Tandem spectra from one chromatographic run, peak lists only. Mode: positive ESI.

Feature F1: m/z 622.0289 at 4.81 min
125.9899 (2) 175.1466 (3) 186.9587 (2) 206.9679 (2) 225.9382 (3) 269.9406 (3) 274.9319 (4) 287.9481 (3) 339.2675 (3) 414.3013 (19) 415.3105 (3) 415.9677 (3) 430.2961 (2) 432.3116 (11) 475.9932 (2) 477.9954 (4) 558.0195 (3) 622.0305 (100)

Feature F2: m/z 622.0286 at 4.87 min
125.9902 (3) 207.9817 (3) 215.1870 (3) 227.9288 (3) 241.9415 (3) 245.9364 (5) 246.9221 (4) 269.9369 (6) 331.9559 (6) 413.9772 (3) 414.2969 (11) 415.3073 (3) 455.9958 (4) 475.9952 (4) 488.2351 (3) 540.0069 (8) 558.0134 (4) 622.0309 (100)

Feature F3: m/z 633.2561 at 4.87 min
155.1211 (13) 170.1209 (13) 184.0683 (15) 215.1764 (17) 225.1023 (15) 226.0853 (17) 227.0893 (16) 241.0943 (25) 253.1008 (16) 270.1144 (27) 271.1115 (28) 289.1166 (16) 290.3453 (17) 345.1407 (100) 346.1509 (30) 362.0386 (13) 387.2051 (15) 633.2548 (39)

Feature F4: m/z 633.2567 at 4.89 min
116.0748 (21) 145.0865 (24) 212.0714 (23) 243.1118 (27) 251.0372 (20) 255.2131 (18) 269.1254 (32) 270.1086 (27) 345.1461 (100) 345.8807 (19) 347.1176 (39) 383.2917 (28) 401.3039 (42) 419.3258 (39) 420.3254 (20) 463.6530 (19) 630.3007 (22) 633.2517 (64)

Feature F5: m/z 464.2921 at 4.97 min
121.1044 (53) 157.1019 (40) 161.1344 (61) 174.1354 (39) 197.1347 (60) 227.1434 (50) 273.0185 (39) 299.1331 (42) 307.2401 (70) 326.2513 (48) 335.2424 (100) 353.2459 (45) 399.2361 (41) 412.2851 (65) 426.1643 (47) 430.2959 (55) 446.3023 (89) 462.2059 (43)

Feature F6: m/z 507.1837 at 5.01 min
136.9214 (27) 154.9298 (27) 211.9327 (12) 213.9671 (17) 253.1947 (9) 272.2010 (16) 300.1407 (11) 343.1374 (28) 363.1865 (15) 425.1394 (21) 426.1253 (11) 441.1004 (9) 443.1431 (100) 444.1447 (14) 464.1171 (11) 466.1473 (11) 484.1674 (26) 507.1848 (10)

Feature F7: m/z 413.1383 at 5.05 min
81.0335 (9) 141.0525 (9) 142.9382 (100) 144.9424 (9) 157.0979 (15) 160.9554 (10) 171.1194 (14) 198.1443 (12) 213.1644 (12) 214.1653 (27) 215.1665 (8) 226.1713 (8) 253.1976 (10) 254.1966 (24) 271.2087 (14) 351.1731 (11) 352.1741 (13) 353.1784 (9)

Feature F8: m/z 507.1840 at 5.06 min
113.9616 (19) 136.9232 (33) 157.0971 (18) 172.9459 (34) 213.9685 (26) 234.9458 (20) 327.1632 (72) 343.1357 (17) 363.1862 (23) 407.1253 (26) 425.1374 (17) 426.1792 (17) 443.1417 (100) 444.1417 (20) 459.1128 (25) 461.1492 (15) 503.1772 (18) 505.2035 (32)

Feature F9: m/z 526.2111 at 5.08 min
136.9225 (38) 145.1005 (25) 154.9333 (16) 157.0063 (15) 213.9739 (17) 232.9711 (18) 233.1199 (17) 236.9487 (15) 253.1965 (30) 271.1989 (33) 317.2530 (18) 407.1183 (21) 408.1211 (15) 443.1421 (100) 461.1504 (30) 466.1686 (31) 483.1222 (21) 484.1701 (37)

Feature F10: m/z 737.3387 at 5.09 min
120.0811 (11) 175.1512 (16) 197.1344 (18) 204.1250 (11) 213.1670 (34) 253.1958 (82) 254.1967 (16) 271.2080 (100) 272.2101 (20) 351.1602 (10) 352.1677 (22) 353.1662 (9) 369.1741 (15) 376.9810 (10) 422.7509 (10) 422.9452 (9) 455.0446 (10) 470.9221 (12)

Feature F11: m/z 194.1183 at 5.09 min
91.0528 (8) 109.1025 (11) 127.8593 (7) 135.0414 (12) 138.0677 (5) 152.9705 (5) 162.0509 (12) 165.0078 (5) 167.9732 (6) 170.9831 (4) 179.1166 (9) 188.9772 (7) 194.1210 (100)

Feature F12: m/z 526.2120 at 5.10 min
105.0049 (16) 136.9247 (54) 172.9431 (22) 178.9393 (15) 248.9443 (16) 274.9949 (18) 281.1509 (17) 309.1488 (21) 329.1434 (16) 363.1703 (15) 366.1383 (16) 425.1431 (28) 443.1446 (100) 444.1508 (33) 466.1579 (21) 484.1606 (22) 504.1970 (18) 507.1965 (17)

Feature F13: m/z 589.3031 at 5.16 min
104.1090 (42) 184.0728 (67) 218.9414 (19) 299.1545 (32) 301.1512 (31) 334.1854 (22) 346.1880 (80) 348.2104 (20) 355.2709 (18) 357.2728 (18) 373.9854 (18) 404.1988 (19) 405.2041 (30) 447.2216 (19) 464.2175 (100) 467.4569 (19) 526.0122 (20) 589.2986 (91)

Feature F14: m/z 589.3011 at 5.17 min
125.0013 (20) 184.0739 (80) 185.0794 (17) 196.9495 (32) 299.1364 (17) 301.1494 (30) 304.1472 (18) 317.1460 (20) 333.1846 (39) 346.1920 (23) 347.1917 (33) 392.1958 (19) 406.2072 (26) 421.2283 (35) 464.2139 (69) 529.1913 (18) 530.0146 (20) 589.3036 (100)

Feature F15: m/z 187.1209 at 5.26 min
82.0737 (8) 84.0817 (10) 84.9582 (10) 108.9567 (11) 116.9515 (9) 117.0710 (17) 117.9613 (8) 127.1099 (10) 131.9764 (10) 134.9565 (14) 144.9874 (13) 152.9558 (9) 163.1153 (8) 165.0077 (12) 173.1223 (10) 181.9493 (9) 185.1191 (8) 187.1232 (100)

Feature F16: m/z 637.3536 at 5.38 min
161.0983 (14) 161.1300 (17) 210.8616 (20) 212.1559 (13) 226.9457 (17) 269.1423 (21) 303.1970 (15) 348.1092 (16) 385.0631 (16) 392.9560 (15) 413.2375 (13) 433.0802 (14) 450.1223 (20) 461.3300 (100) 462.3263 (62) 553.1317 (16) 574.2495 (17) 637.3610 (57)

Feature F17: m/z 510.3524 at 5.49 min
112.0774 (7) 135.1183 (15) 147.1151 (9) 176.1538 (6) 198.1384 (6) 201.1665 (8) 215.1807 (14) 321.2545 (7) 339.2680 (11) 414.2289 (11) 414.2979 (100) 415.3082 (28) 416.2510 (6) 432.3137 (34) 433.3176 (14) 451.3245 (11) 492.3188 (7) 510.3512 (7)

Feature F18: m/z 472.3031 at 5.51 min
157.0831 (11) 185.1106 (18) 222.9594 (10) 231.0843 (10) 238.9805 (11) 248.8958 (10) 294.8174 (12) 299.1158 (12) 307.9041 (10) 353.0746 (10) 356.8778 (10) 371.1311 (11) 399.0162 (15) 403.2342 (10) 421.5125 (11) 454.9874 (13) 455.2892 (10) 472.3000 (100)

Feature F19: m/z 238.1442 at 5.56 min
135.0781 (13) 137.0617 (17) 137.1182 (21) 148.0760 (15) 149.0943 (14) 150.0951 (23) 159.0779 (22) 162.0946 (20) 176.9703 (13) 177.0106 (17) 178.1225 (100) 179.1255 (59) 181.0859 (49) 184.0679 (17) 186.9489 (14) 207.1751 (17) 221.1594 (16) 225.0386 (16)

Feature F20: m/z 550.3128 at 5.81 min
85.0596 (10) 86.0937 (11) 104.1076 (26) 124.9993 (32) 154.9397 (12) 167.9399 (10) 184.0745 (100) 185.0767 (11) 223.0796 (10) 234.9459 (12) 247.1789 (9) 291.1897 (12) 323.0331 (10) 430.7736 (9) 479.9437 (12) 498.4750 (9) 526.9791 (12) 550.3113 (71)

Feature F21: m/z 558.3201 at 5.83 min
86.1001 (13) 104.1061 (40) 129.0598 (11) 184.0727 (62) 191.7795 (11) 238.8863 (12) 354.1525 (12) 367.1750 (11) 374.8170 (10) 375.2415 (13) 464.5358 (11) 499.2473 (59) 500.2526 (13) 540.3134 (19) 540.9406 (10) 541.2487 (11) 541.3189 (10) 558.3160 (100)

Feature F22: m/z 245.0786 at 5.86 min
86.0934 (10) 107.0863 (14) 109.1001 (11) 119.0877 (11) 148.9766 (11) 167.1059 (9) 168.9893 (10) 174.9304 (7) 175.9907 (13) 179.0020 (6) 181.1264 (13) 202.1074 (9) 210.1040 (10) 217.1069 (16) 224.1127 (12) 228.1207 (8) 245.0770 (100)

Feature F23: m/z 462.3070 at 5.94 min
137.0396 (3) 149.1340 (4) 215.1018 (7) 226.2522 (18) 227.2623 (5) 259.0109 (3) 268.2643 (62) 269.2655 (16) 285.1869 (11) 286.2747 (100) 287.2744 (14) 319.2053 (5) 323.2775 (4) 365.1308 (4) 403.0887 (3) 444.2922 (6) 446.2585 (7) 460.2085 (3)

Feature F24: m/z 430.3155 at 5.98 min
85.0278 (6) 125.0935 (5) 145.1050 (5) 152.0575 (6) 153.1344 (10) 165.0925 (5) 205.0781 (5) 206.0886 (5) 220.0484 (6) 222.9681 (5) 241.1415 (5) 260.9602 (6) 287.2100 (6) 305.1398 (10) 306.1446 (5) 335.1273 (6) 351.0160 (6) 430.3138 (100)

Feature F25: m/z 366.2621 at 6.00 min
85.0277 (22) 105.0665 (10) 111.0423 (10) 111.0772 (10) 115.0767 (11) 153.0486 (10) 157.0544 (10) 159.0838 (10) 209.1229 (10) 213.1658 (9) 250.8829 (9) 257.1206 (10) 289.2013 (11) 295.1598 (10) 330.2115 (13) 350.2485 (9) 357.1279 (11) 366.2612 (100)

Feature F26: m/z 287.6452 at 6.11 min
86.0981 (60) 104.1075 (66) 112.9937 (34) 125.0000 (46) 131.0017 (38) 136.9300 (53) 139.0315 (24) 162.8996 (24) 162.9491 (37) 180.9530 (69) 184.0727 (100) 198.9676 (25) 199.9930 (23) 240.0141 (25) 240.0972 (27) 242.2488 (46) 247.1065 (25) 279.1421 (61)

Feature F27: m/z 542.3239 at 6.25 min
133.0837 (14) 136.0803 (18) 159.0803 (12) 181.0252 (13) 184.0728 (32) 185.0714 (12) 217.1622 (14) 271.0055 (18) 284.0376 (16) 302.2249 (14) 311.2737 (14) 329.2679 (14) 481.1964 (14) 486.2738 (20) 498.5039 (13) 508.5252 (18) 522.3250 (13) 542.3211 (100)

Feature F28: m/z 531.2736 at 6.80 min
83.0492 (2) 91.0547 (3) 111.0446 (4) 118.0873 (4) 119.0859 (100) 120.0895 (8) 129.0559 (2) 133.0652 (16) 134.0687 (2) 135.0818 (4) 263.1278 (10) 307.1167 (3) 397.2006 (3) 415.2128 (3) 531.2770 (10)

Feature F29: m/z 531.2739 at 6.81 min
111.0451 (2) 118.0860 (5) 119.0857 (100) 120.0884 (10) 129.0548 (3) 133.0650 (11) 134.0683 (2) 135.0818 (5) 235.1502 (3) 263.1298 (11) 397.1971 (5) 411.1825 (3) 531.2721 (10)

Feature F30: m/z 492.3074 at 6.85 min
104.1080 (26) 146.9810 (20) 182.1189 (7) 184.0732 (80) 251.0865 (7) 327.1963 (6) 362.0500 (10) 375.2498 (6) 378.0041 (7) 379.1783 (7) 400.0776 (11) 431.2250 (23) 437.1942 (18) 441.1554 (7) 489.1587 (8) 489.8009 (7) 490.2951 (27) 492.3134 (100)

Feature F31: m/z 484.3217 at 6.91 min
114.0586 (16) 127.0304 (38) 133.0579 (15) 146.0779 (13) 157.0957 (15) 167.0856 (13) 176.7997 (14) 186.1084 (23) 188.1484 (15) 206.8423 (13) 251.0894 (19) 254.0999 (15) 335.2517 (56) 363.2485 (40) 440.3292 (90) 441.3376 (38) 442.3329 (17) 484.3184 (100)

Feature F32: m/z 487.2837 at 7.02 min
86.0952 (9) 104.1074 (100) 146.9830 (19) 184.0749 (18) 185.0816 (7) 227.1378 (6) 285.2412 (20) 307.1500 (7) 385.9835 (8) 390.2290 (7) 429.2673 (7) 431.2143 (62) 432.2213 (8) 447.2152 (7) 451.2952 (7) 484.3567 (6) 485.3650 (7) 487.2846 (20)

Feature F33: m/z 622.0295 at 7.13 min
109.0631 (5) 182.9681 (9) 226.9142 (7) 227.9264 (9) 245.9419 (8) 267.9367 (5) 269.9365 (7) 270.9248 (6) 274.9338 (7) 287.9451 (5) 290.9226 (6) 311.9483 (8) 349.9497 (5) 393.9686 (8) 415.9720 (7) 477.9832 (16) 570.2678 (8) 622.0299 (100)

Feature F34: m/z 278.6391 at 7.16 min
95.0862 (19) 104.1063 (17) 107.0843 (24) 108.0843 (16) 112.9903 (28) 121.1050 (24) 123.1181 (23) 131.0025 (38) 133.0629 (33) 143.0832 (17) 149.0991 (24) 180.9572 (80) 184.0732 (100) 216.9822 (29) 230.9819 (18) 236.9821 (18) 240.1000 (50) 277.1377 (18)

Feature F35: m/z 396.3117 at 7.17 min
81.0690 (6) 85.0277 (18) 121.1014 (6) 123.1159 (6) 130.1213 (7) 133.0992 (7) 144.1008 (7) 163.1500 (6) 176.9826 (7) 184.0712 (6) 202.0988 (7) 241.1579 (6) 249.1452 (6) 278.2788 (8) 281.1793 (7) 322.3372 (9) 331.3074 (6) 396.3116 (100)

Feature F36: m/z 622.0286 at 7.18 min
104.1063 (18) 168.9775 (7) 184.0801 (5) 212.9169 (5) 244.9247 (7) 247.9391 (9) 248.9135 (6) 288.9319 (9) 289.9427 (5) 337.1867 (6) 341.1744 (6) 455.9979 (6) 505.2267 (9) 540.0120 (14) 558.0093 (5) 564.3076 (13) 565.3152 (9) 622.0303 (100)

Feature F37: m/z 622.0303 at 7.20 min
86.0429 (4) 130.0871 (4) 186.9628 (5) 221.0906 (4) 247.9329 (4) 250.9128 (4) 269.9333 (8) 287.9430 (4) 289.9466 (5) 311.9528 (4) 329.9546 (5) 443.2597 (4) 455.9808 (6) 477.9947 (4) 540.0023 (18) 553.5482 (4) 564.2990 (5) 622.0286 (100)

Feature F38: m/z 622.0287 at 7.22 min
127.1105 (3) 229.9238 (3) 246.9835 (5) 248.9122 (5) 251.1208 (4) 258.0881 (4) 269.9354 (4) 270.9234 (5) 285.9543 (4) 287.9471 (7) 308.1326 (3) 331.9511 (4) 333.9649 (3) 411.9862 (4) 490.7140 (3) 494.0160 (4) 540.0014 (10) 622.0273 (100)

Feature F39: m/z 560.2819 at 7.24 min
104.1057 (23) 111.1161 (17) 127.0374 (16) 131.9931 (27) 154.0012 (17) 178.0022 (20) 187.1476 (17) 216.9593 (16) 223.0205 (26) 305.1507 (15) 332.2531 (26) 365.2165 (15) 368.2346 (15) 485.2572 (23) 486.2513 (17) 487.1977 (20) 518.3296 (15) 560.2787 (100)

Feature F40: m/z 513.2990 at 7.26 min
86.0951 (10) 104.1070 (100) 124.9994 (5) 136.9344 (4) 146.9830 (21) 184.0739 (36) 185.0824 (4) 311.1895 (6) 311.2565 (19) 447.1867 (5) 457.2344 (91) 458.2416 (13) 466.3491 (6) 467.3492 (4) 476.3193 (7) 483.7633 (4) 510.3365 (5) 513.3000 (58)

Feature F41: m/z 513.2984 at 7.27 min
86.0975 (20) 104.1074 (75) 105.1094 (5) 125.0004 (5) 146.9836 (27) 176.9953 (5) 180.9597 (7) 184.0730 (35) 311.2553 (36) 413.2007 (5) 457.2332 (100) 458.2381 (21) 476.3031 (5) 478.0498 (5) 484.2587 (4) 510.3438 (7) 511.3276 (13) 513.2968 (90)

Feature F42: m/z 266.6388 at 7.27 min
86.0954 (8) 104.1094 (15) 112.9897 (19) 125.0051 (13) 134.8826 (11) 136.9315 (7) 158.0410 (28) 158.9395 (8) 162.9448 (16) 167.0442 (11) 172.9550 (8) 176.0217 (11) 180.9566 (20) 184.0747 (100) 185.0813 (21) 198.9755 (20) 245.1482 (12) 254.9933 (8)

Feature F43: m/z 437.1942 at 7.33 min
135.0823 (13) 155.0121 (11) 159.1213 (13) 173.1370 (14) 174.9155 (11) 197.1307 (12) 218.0345 (13) 293.0266 (12) 337.2887 (14) 349.1618 (17) 358.7377 (13) 377.1684 (12) 392.9174 (18) 403.4251 (24) 405.0155 (12) 417.7882 (13) 435.1019 (14) 437.1911 (100)

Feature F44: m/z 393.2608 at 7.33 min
77.0068 (5) 110.0734 (12) 112.9928 (8) 127.1495 (7) 154.9422 (6) 155.0830 (5) 156.0777 (11) 179.0752 (5) 193.1064 (6) 278.2845 (6) 355.2112 (7) 360.2999 (5) 370.2114 (7) 370.9459 (6) 376.2605 (5) 391.1328 (5) 391.2466 (8) 393.2586 (100)

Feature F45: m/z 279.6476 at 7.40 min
86.0957 (23) 104.1069 (18) 112.9912 (13) 124.9995 (34) 130.9992 (7) 136.9306 (8) 154.9408 (7) 162.9454 (7) 166.0634 (13) 167.0687 (7) 180.9597 (13) 181.0279 (15) 184.0740 (76) 198.9668 (8) 223.1318 (11) 240.0999 (100) 241.0977 (11) 271.1443 (10)

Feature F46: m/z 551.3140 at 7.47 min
104.1078 (44) 125.0000 (18) 180.9590 (12) 184.0729 (71) 185.0761 (26) 186.0774 (46) 187.0825 (13) 212.0559 (13) 238.2537 (12) 240.1058 (21) 242.1060 (14) 276.0501 (12) 337.2710 (15) 361.2003 (14) 521.7782 (25) 544.3391 (13) 548.3519 (27) 551.3124 (100)

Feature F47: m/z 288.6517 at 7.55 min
81.0695 (23) 86.0975 (11) 93.0714 (15) 104.1092 (37) 109.1036 (11) 125.0002 (16) 132.9940 (10) 140.9854 (23) 181.0240 (25) 184.0733 (100) 196.9325 (13) 214.9476 (16) 240.0997 (44) 256.0052 (52) 270.9678 (12) 274.0128 (29) 280.1444 (10) 287.1353 (20)

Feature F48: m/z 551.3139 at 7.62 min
86.0956 (19) 104.1068 (62) 133.1061 (6) 136.9324 (5) 181.0258 (6) 184.0721 (14) 185.0852 (4) 186.0776 (4) 240.0999 (10) 319.1956 (4) 337.2047 (7) 337.2700 (5) 343.1923 (4) 520.3403 (5) 526.3491 (4) 548.3608 (11) 548.8032 (4) 551.3126 (100)

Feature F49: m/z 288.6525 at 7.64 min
86.0951 (21) 112.9914 (28) 124.9993 (27) 133.1018 (16) 138.9118 (16) 154.9407 (28) 180.9576 (26) 184.0733 (100) 192.9614 (16) 213.9169 (15) 230.2322 (16) 232.9500 (17) 237.9910 (19) 240.1012 (54) 252.9565 (24) 253.9592 (15) 257.9972 (16) 281.0973 (18)

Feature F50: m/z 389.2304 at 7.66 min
78.8795 (8) 127.0078 (7) 135.1197 (16) 139.0216 (10) 145.1008 (7) 149.0346 (9) 156.0825 (7) 181.0272 (8) 184.0741 (13) 185.0862 (8) 205.1244 (8) 240.1062 (8) 347.1733 (8) 355.2255 (10) 366.7368 (10) 387.1946 (9) 387.2429 (11) 389.2277 (100)

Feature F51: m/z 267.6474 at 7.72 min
95.0863 (20) 98.9843 (79) 125.0018 (22) 135.9277 (24) 167.0465 (31) 178.9392 (21) 180.9574 (29) 181.0183 (26) 184.0709 (100) 209.1628 (35) 218.0844 (32) 221.1444 (48) 231.7430 (30) 240.0972 (30) 241.1048 (29) 248.2111 (30) 249.1801 (21) 255.9961 (22)

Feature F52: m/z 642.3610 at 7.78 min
122.0581 (20) 140.0693 (10) 188.0953 (28) 206.1073 (8) 220.0353 (8) 339.2885 (100) 340.2948 (16) 373.2343 (13) 540.3159 (8) 541.3182 (11) 558.3200 (31) 559.3322 (22) 560.3188 (7) 588.3389 (9) 589.3303 (8) 606.3445 (18) 624.3409 (17) 642.3633 (45)

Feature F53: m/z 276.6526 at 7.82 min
81.0673 (18) 104.1070 (88) 112.9894 (46) 118.9203 (32) 124.9983 (19) 131.0044 (38) 149.0329 (19) 150.0389 (27) 152.9075 (26) 163.9524 (24) 166.0652 (19) 167.0380 (20) 184.0712 (100) 184.9527 (22) 214.9358 (19) 235.0986 (20) 240.0990 (38) 256.0287 (29)

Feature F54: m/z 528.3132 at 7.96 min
104.1063 (34) 124.9976 (18) 184.0737 (71) 185.0765 (24) 186.0783 (36) 201.0917 (12) 216.1931 (8) 313.2558 (10) 339.2859 (11) 345.2023 (9) 387.2896 (24) 388.3085 (8) 496.3414 (13) 507.3657 (10) 510.2964 (17) 525.3682 (30) 526.3702 (10) 528.3178 (100)

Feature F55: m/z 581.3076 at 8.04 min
104.1080 (45) 155.0094 (93) 184.0725 (100) 241.0099 (26) 265.2519 (26) 273.1190 (18) 290.1588 (23) 339.2945 (53) 419.2630 (48) 475.2050 (18) 476.2252 (16) 485.2480 (20) 522.3557 (53) 539.6774 (17) 551.6265 (16) 563.2878 (16) 564.3037 (22) 579.8019 (17)

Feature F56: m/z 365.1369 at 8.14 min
83.0212 (5) 95.0884 (5) 115.0537 (5) 123.1154 (5) 148.1172 (6) 177.0522 (6) 184.0704 (18) 251.1380 (5) 253.2086 (7) 262.2516 (8) 275.1994 (6) 302.1932 (7) 305.1428 (5) 340.3196 (5) 346.2747 (6) 363.2606 (5) 363.3032 (5) 365.1360 (100)

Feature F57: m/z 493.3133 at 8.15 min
86.0972 (3) 104.1077 (33) 125.0000 (10) 166.0647 (3) 184.0737 (100) 185.0806 (4) 258.1118 (2) 313.2700 (3) 478.3349 (3) 491.3394 (2) 493.3131 (47)

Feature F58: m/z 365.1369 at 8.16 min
81.0713 (8) 103.0938 (10) 121.0632 (9) 131.0942 (11) 184.0287 (9) 184.0735 (27) 190.1200 (7) 196.9886 (7) 220.1743 (9) 262.2463 (8) 263.2539 (8) 293.2246 (8) 302.1930 (8) 340.3302 (7) 362.8015 (12) 363.2497 (9) 363.2966 (11) 365.1365 (100)

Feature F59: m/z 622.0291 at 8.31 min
95.0842 (7) 104.1065 (11) 121.1019 (4) 179.1128 (5) 184.0735 (9) 224.9759 (4) 227.9379 (4) 232.9240 (7) 289.9418 (5) 349.9666 (5) 365.3044 (12) 375.2704 (4) 393.9804 (6) 471.7712 (4) 477.9802 (4) 478.0108 (5) 540.0019 (8) 622.0290 (100)

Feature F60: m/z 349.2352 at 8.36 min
104.1158 (4) 109.1013 (4) 123.0762 (5) 133.0940 (4) 156.9940 (3) 172.0112 (4) 184.0751 (23) 187.0789 (4) 261.1349 (4) 264.2716 (13) 280.9757 (3) 288.1101 (4) 299.1957 (5) 317.2158 (4) 341.7585 (4) 347.1627 (5) 347.2244 (6) 349.2378 (100)

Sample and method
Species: Homo sapiens
Acquired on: maXis 4G
Preparation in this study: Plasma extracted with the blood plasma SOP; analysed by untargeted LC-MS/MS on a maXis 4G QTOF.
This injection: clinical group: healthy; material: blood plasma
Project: Nobel twin study blood plasma
